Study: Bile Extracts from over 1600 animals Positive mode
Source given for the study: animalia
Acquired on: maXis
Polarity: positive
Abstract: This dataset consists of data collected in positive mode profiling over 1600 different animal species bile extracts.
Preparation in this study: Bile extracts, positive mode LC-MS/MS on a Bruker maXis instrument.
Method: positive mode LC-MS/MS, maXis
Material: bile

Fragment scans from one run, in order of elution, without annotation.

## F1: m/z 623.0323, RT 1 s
540.007 100
623.032 90
477.991 40
558.017 34
393.971 24
475.993 22
455.987 20
413.975 16
415.972 15
541.010 12
331.953 11
351.960 10
289.943 9
457.983 7
373.965 5
353.958 5
478.985 5
269.938 5
290.929 5
395.967 5
291.938 4
311.949 4

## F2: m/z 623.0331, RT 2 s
540.006 100
623.032 91
477.989 42
558.018 36
393.971 25
475.993 23
455.986 23
415.974 16
331.954 15
413.974 14
541.010 13
351.962 8
457.983 8
289.944 7
478.988 6
269.938 5
373.962 5
290.930 5
125.992 5
291.935 4
395.966 4
311.946 4

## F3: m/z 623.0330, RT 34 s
540.006 100
623.033 88
477.990 40
558.017 32
475.994 23
393.971 21
455.988 20
413.978 15
415.973 14
331.954 13
541.010 10
351.958 8
457.984 7
373.968 7
289.945 6
291.939 6
353.956 5
478.985 5
290.928 5
395.971 5
333.951 4
269.937 4

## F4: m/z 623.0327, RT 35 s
540.007 100
623.031 93
477.989 36
558.016 33
475.993 24
455.988 23
393.969 19
413.976 17
541.011 14
331.955 13
415.972 12
351.962 10
457.985 7
290.929 6
353.956 6
289.942 6
395.968 6
478.983 5
269.937 5
125.993 4
329.958 4
373.964 4

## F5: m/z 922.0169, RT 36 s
922.012 100
332.075 2
365.086 2
589.246 2
734.186 2
285.064 2
803.188 2
210.002 2

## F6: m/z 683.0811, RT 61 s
622.027 100
623.038 14
621.950 11
539.999 7
622.962 7
477.997 6
558.002 5
315.977 3
351.942 3
624.019 3

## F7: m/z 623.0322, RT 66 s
540.006 100
623.032 92
558.018 39
477.989 36
475.994 25
393.969 24
455.988 20
415.972 16
413.977 15
331.955 14
541.007 12
351.960 10
289.944 7
457.986 6
290.928 6
353.956 6
329.957 5
478.977 5
559.023 5
333.949 4
373.966 4
291.940 4

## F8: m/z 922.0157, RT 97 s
922.013 100
789.961 3
622.003 3
677.942 3
678.992 2
286.730 2

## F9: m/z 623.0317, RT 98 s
540.006 100
623.031 86
477.989 37
558.018 34
393.970 22
475.994 22
455.985 20
413.976 16
415.970 14
541.011 14
331.955 13
351.959 9
457.984 8
289.945 7
269.939 5
287.947 5
291.940 5
391.976 5
478.986 5
125.994 4
395.965 4
371.966 4

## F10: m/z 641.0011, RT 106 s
602.042 100
601.942 49
399.207 20
472.889 20
603.024 20
582.043 19
448.763 18

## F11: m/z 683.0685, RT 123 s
622.029 100
540.010 11
623.029 11
602.015 8
621.793 5
413.960 5
622.954 4
625.027 4

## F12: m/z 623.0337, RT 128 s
623.033 100
540.007 99
477.990 41
558.016 35
393.969 24
475.994 22
455.987 20
415.973 16
413.977 16
541.009 14
331.953 12
351.959 9
289.946 7
457.982 6
478.985 6
329.959 5
269.937 5
353.952 5
290.929 5
291.939 5
373.961 5
311.946 4

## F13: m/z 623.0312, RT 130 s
623.032 100
540.006 91
477.990 37
558.019 32
475.995 25
393.969 22
455.987 18
413.977 15
415.973 13
541.011 11
331.954 11
351.959 8
289.943 7
457.983 6
395.967 5
478.992 5
559.015 4
291.941 4
269.936 4
290.927 4
287.944 4
373.960 4

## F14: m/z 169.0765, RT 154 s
169.078 100
115.058 17
115.038 6
139.117 5
140.132 5
129.938 5
143.986 4

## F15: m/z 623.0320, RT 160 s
540.006 100
623.032 84
477.990 37
558.018 33
475.994 24
393.971 22
455.987 22
413.978 16
415.972 16
331.956 12
541.009 11
289.945 8
457.984 8
351.960 8
269.939 5
559.022 5
125.993 5
291.937 5
287.947 4
478.985 4
353.955 4
333.950 4

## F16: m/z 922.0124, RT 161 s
922.010 100
301.073 48
302.080 6
301.136 4
301.023 4
303.066 3
428.842 3
747.540 3

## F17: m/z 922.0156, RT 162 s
922.016 100
301.071 19
789.998 4
303.075 4
188.941 3
754.535 3
399.097 3

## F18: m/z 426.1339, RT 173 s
256.099 100
255.115 75
283.106 58
284.086 21
227.115 20
284.104 19
241.096 17
164.074 16
257.103 15
268.078 13
283.067 12
255.061 11
240.090 9
186.095 8
266.083 7
200.101 7
242.094 6
229.100 5
227.052 5
256.034 5
284.054 5
173.089 5

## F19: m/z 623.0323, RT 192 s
540.007 100
623.032 95
477.991 37
558.019 34
393.970 24
475.994 23
455.988 20
415.976 15
413.974 14
331.953 13
541.007 12
351.959 7
289.946 7
478.990 7
457.985 6
559.029 6
395.962 5
329.958 5
287.950 5
125.995 5
290.929 5
311.951 5

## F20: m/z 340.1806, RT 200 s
133.082 100
141.074 90
329.196 82
338.130 79
338.165 74
121.066 73
206.069 71
177.111 68
195.010 67
102.095 66

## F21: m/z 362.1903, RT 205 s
362.187 100
177.110 35
262.131 28
133.087 25
251.076 22
359.679 22
276.039 19
221.138 18
208.064 17
317.190 16
360.187 16
277.096 16
347.164 15
314.045 15
169.092 15
184.922 14
321.115 14
144.080 14
302.142 14

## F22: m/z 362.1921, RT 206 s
297.124 100
357.236 76
233.106 74
359.189 74
241.101 73
246.078 72
105.037 71
149.067 71
193.083 71
272.107 69
301.189 67

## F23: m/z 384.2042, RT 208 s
384.204 100
177.115 16
327.076 16
381.686 11
188.103 10
240.108 9
176.163 7
337.152 6
233.047 6
205.086 6
277.098 6
131.073 6
205.105 6
133.080 6
147.112 6
163.034 6
159.095 6
308.138 5
222.100 5
302.163 5

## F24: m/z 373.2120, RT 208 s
133.088 100
177.112 56
343.020 39
178.116 25
199.089 24
331.167 23
283.165 23
310.989 20
101.060 18
194.083 17
131.069 15
329.962 15
177.059 15
198.992 15
152.073 14
306.001 14
285.973 14
371.119 14
301.222 13
217.111 13
295.019 13
314.907 13

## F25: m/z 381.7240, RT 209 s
177.110 100
277.099 49
133.086 43
341.242 34
313.207 30
293.059 30
321.120 30
174.064 27
221.136 26
266.106 24
379.215 23
297.109 23
175.038 23
207.013 21
111.071 21
187.112 21
239.097 20
107.077 20
259.123 20
365.142 20

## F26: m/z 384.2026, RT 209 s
327.070 100
233.064 40
153.076 36
295.110 31
295.201 31
177.100 29
382.050 28
202.090 26
351.150 26
188.072 26
205.095 26
209.124 26
221.153 25

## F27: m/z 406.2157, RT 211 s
406.214 100
177.114 33
133.085 17
181.038 8
403.209 7
177.093 7
126.025 7
295.003 6
251.081 6
339.212 5
261.195 5
217.095 5
337.208 5
252.062 5
274.039 5
185.033 4

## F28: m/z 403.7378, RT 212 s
177.114 100
283.173 65
277.098 56
133.086 37
251.082 32
261.150 31
221.133 27
149.038 21
233.076 21
166.096 20
277.997 18
359.240 17
134.088 17
305.127 17
386.228 17
272.186 16
314.186 16

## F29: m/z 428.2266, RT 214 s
428.230 100
133.087 12
144.079 7
177.121 7
261.105 6
166.072 5
355.191 4
283.180 4
391.205 4
261.086 4
199.097 3
425.707 3
261.169 3
196.095 3

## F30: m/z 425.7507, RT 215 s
133.088 100
177.116 82
283.176 19
221.142 17
240.105 15
307.110 15
287.146 13
134.098 13
319.109 13
290.976 12
251.062 11
296.217 11
229.954 11
155.022 11
251.084 11
327.141 11

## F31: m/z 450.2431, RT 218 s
450.243 100
133.082 15
177.107 10
221.140 8
339.210 7
251.092 5
222.127 5
251.036 5
156.077 5
188.106 5
340.169 5
239.117 5
257.113 5
375.170 5
215.117 5
227.075 4

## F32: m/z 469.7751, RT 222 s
283.107 100
255.117 92
284.110 26
256.112 25
266.079 20
177.116 18
408.117 14
133.087 13
283.038 12
268.075 12
195.128 9
255.044 9
267.075 9
240.094 8
148.015 7
451.112 6
409.121 6
241.081 6
265.167 5
166.093 5
219.981 5
405.285 5

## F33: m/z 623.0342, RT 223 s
540.006 100
623.032 90
477.987 42
558.018 37
393.970 25
475.993 20
455.988 20
413.972 14
415.971 14
541.008 13
331.955 13
351.959 9
289.942 7
457.986 7
329.961 5
287.949 5
291.938 5
395.966 5
373.967 4
269.939 4
290.924 4
478.992 4

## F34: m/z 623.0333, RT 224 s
540.008 100
623.033 99
477.990 42
558.017 36
393.971 26
455.987 21
475.994 20
413.973 15
415.973 14
541.008 13
331.952 11
351.963 9
289.944 8
457.989 7
478.988 7
269.938 5
353.958 5
125.993 5
395.963 5
559.022 5
373.966 4
287.948 4

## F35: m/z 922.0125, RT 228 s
922.015 100
148.058 4
419.180 4
365.134 4
347.049 3
123.121 3

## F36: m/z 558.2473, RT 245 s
558.247 100
278.147 7
522.204 3
126.030 3
540.241 3
555.234 3
369.797 2
207.108 2
274.255 2
279.137 2
229.149 2
524.214 2
532.152 2
171.110 2
126.008 2

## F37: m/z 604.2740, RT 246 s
604.271 100
344.178 6
159.110 4
543.251 4
152.115 4

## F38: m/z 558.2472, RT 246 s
558.240 100
278.143 15
148.007 10
555.215 7
126.023 7
255.152 5
177.084 5
555.135 5
531.203 4
238.086 4
248.039 4
348.240 4
308.244 4

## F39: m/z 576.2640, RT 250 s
576.259 100
502.292 10
251.178 8
211.144 6
186.135 6
377.268 6
271.195 5
114.071 5
309.216 5
310.077 5
130.107 5
259.160 5
241.109 5
395.281 5
121.027 5

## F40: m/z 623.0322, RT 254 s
540.005 100
623.032 94
477.988 39
558.017 36
393.970 25
475.994 25
455.988 21
541.008 17
415.971 17
413.978 15
331.954 13
351.962 9
289.944 8
373.966 6
457.978 6
287.948 6
269.939 6
329.961 6
478.990 5
291.940 5
559.019 5
125.992 4

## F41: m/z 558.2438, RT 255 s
558.250 100
556.233 16
555.261 9
121.106 8
148.006 7
208.062 6
554.205 6
184.176 6
293.114 6
537.245 6
335.230 6
320.238 5
123.118 5
466.251 5
506.251 5

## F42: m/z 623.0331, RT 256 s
623.032 100
540.004 98
477.989 37
558.018 31
475.995 22
393.969 21
455.986 18
415.973 14
413.974 14
331.953 10
541.009 10
351.960 7
289.942 7
457.984 6
353.956 5
478.989 4
395.967 4
287.945 4
269.936 4
291.939 4

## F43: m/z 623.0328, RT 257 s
540.006 100
623.031 95
477.990 40
558.017 33
475.991 23
393.970 22
455.988 18
415.972 16
413.975 14
541.011 13
331.952 12
351.960 9
457.986 7
289.944 6
478.982 5
287.946 5
269.937 5
395.966 4
290.929 4
311.948 4
333.950 4
559.018 4

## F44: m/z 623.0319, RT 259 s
540.005 100
623.031 99
477.990 39
558.018 32
393.969 23
475.993 22
455.986 20
413.977 14
415.971 14
541.008 12
331.953 12
351.959 9
289.945 7
457.984 6
395.969 5
478.986 5
373.964 5
353.956 5
329.958 4
559.020 4
269.937 4
333.950 4

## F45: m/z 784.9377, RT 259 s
538.281 100
462.266 81
539.283 31
516.296 29
463.270 24
520.270 20
337.250 20
208.064 19
498.286 17
480.278 13
540.279 10
413.268 10
502.258 9
517.303 9
431.279 7
464.268 6
521.273 6
148.005 6
338.252 6
481.279 5
499.295 5
538.177 5

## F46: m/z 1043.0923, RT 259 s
538.280 100
516.299 52
539.282 32
462.268 30
517.300 17
498.288 15
1031.595 14
480.278 11
1032.598 8
540.281 8
463.271 7
520.271 6
499.299 5
518.299 4
1033.566 3
1033.615 3
481.282 3

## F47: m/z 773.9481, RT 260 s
462.266 100
516.300 41
463.271 32
337.253 30
208.065 26
498.289 25
480.276 17
517.300 13
464.267 9
338.257 8
499.289 8
481.281 6
518.304 3

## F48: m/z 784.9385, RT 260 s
538.280 100
462.268 90
539.284 34
516.298 29
463.269 26
337.251 22
208.066 22
520.266 18
498.288 18
480.282 14
502.262 11
540.280 10
413.265 10
517.299 9
148.005 9
431.273 8
464.267 7
521.267 7
499.293 6
338.255 5
484.251 5
481.283 5

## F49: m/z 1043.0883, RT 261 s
538.280 100
516.298 61
539.281 29
462.270 27
498.287 21
517.304 16
1031.595 16
480.277 13
540.283 12
520.274 10
463.273 9
1032.587 7
518.300 7
1033.594 6
499.278 5
464.266 4
516.171 3
500.295 3

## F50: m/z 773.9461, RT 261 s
462.267 100
516.299 37
463.270 31
337.253 30
208.064 26
498.286 21
480.277 16
517.301 13
464.268 10
499.292 8
338.255 6
481.282 5
518.305 3
209.066 3

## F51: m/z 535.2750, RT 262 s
148.005 100
413.263 76
484.244 73
502.260 67
462.267 54
431.274 44
337.252 42
208.063 38
520.271 36
500.205 35
395.254 22
518.224 22
463.267 19
501.218 11
359.239 11
230.048 11
377.240 10
338.257 10
126.024 8
319.244 7
503.255 7
484.165 7

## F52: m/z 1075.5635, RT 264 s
560.263 100
561.262 37
538.280 30
520.264 24
562.271 15
1073.537 14
1057.551 9
950.546 8
1058.566 8
561.194 7
538.201 7
539.252 6
1053.545 6
1055.509 6
462.255 6
516.286 6
541.297 5
498.298 5
823.327 5
1009.834 5
463.261 5
518.246 5

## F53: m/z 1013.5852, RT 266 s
462.270 100
463.271 35
516.295 27
208.065 25
337.251 24
498.293 21
480.270 17
517.297 10
520.283 9
560.258 7
481.288 6
499.274 6
572.247 6
464.271 5
465.268 5
462.124 5
516.198 5
460.238 5
480.192 4
210.064 4
273.126 4
618.307 4

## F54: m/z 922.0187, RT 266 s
922.017 100
560.257 12
561.277 5
618.296 5
126.021 4
561.243 4
644.019 4
790.015 4
619.270 4
431.274 4
301.287 3
585.951 3
677.956 3
255.124 3
789.968 3
756.343 3

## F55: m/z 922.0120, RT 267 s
922.011 100
560.261 12
561.274 5
560.188 5
654.191 5
676.190 4
140.067 4
566.234 4
462.288 4
405.168 4
249.112 3
527.842 3
560.144 3

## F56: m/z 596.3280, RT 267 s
572.255 100
554.247 46
573.253 40
148.005 34
536.234 30
555.251 25
542.259 15
543.286 14
542.296 14
574.263 12
554.174 12
554.203 11
560.289 11
518.221 10
556.241 9
590.276 8
524.285 8
542.180 6
561.314 6
107.059 6
575.239 6
240.162 5

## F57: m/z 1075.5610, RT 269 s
560.263 100
561.270 39
561.226 17
562.272 10
538.288 7
561.181 6
542.254 6
540.299 6
1075.570 6
463.279 6
618.204 6
559.975 5
462.269 5
521.234 5
538.221 4
562.190 4
318.036 4
686.185 4
789.377 4
578.331 4
678.201 3
212.147 3

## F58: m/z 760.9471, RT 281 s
464.281 100
522.285 61
486.264 31
465.285 27
504.275 27
523.286 15
482.291 13
487.268 8
466.285 7
505.280 7
524.286 7
483.298 4
148.006 4
488.266 3

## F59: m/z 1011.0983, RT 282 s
522.287 100
464.282 97
482.295 32
465.288 31
523.287 30
504.278 12
500.298 11
483.298 11
524.286 11
466.286 10
999.609 7
1000.624 6
484.297 5
520.273 4
525.285 3
516.299 3
522.150 3

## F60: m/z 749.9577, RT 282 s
464.281 100
465.283 34
482.293 12
466.284 10
201.163 4
208.067 4
339.265 3
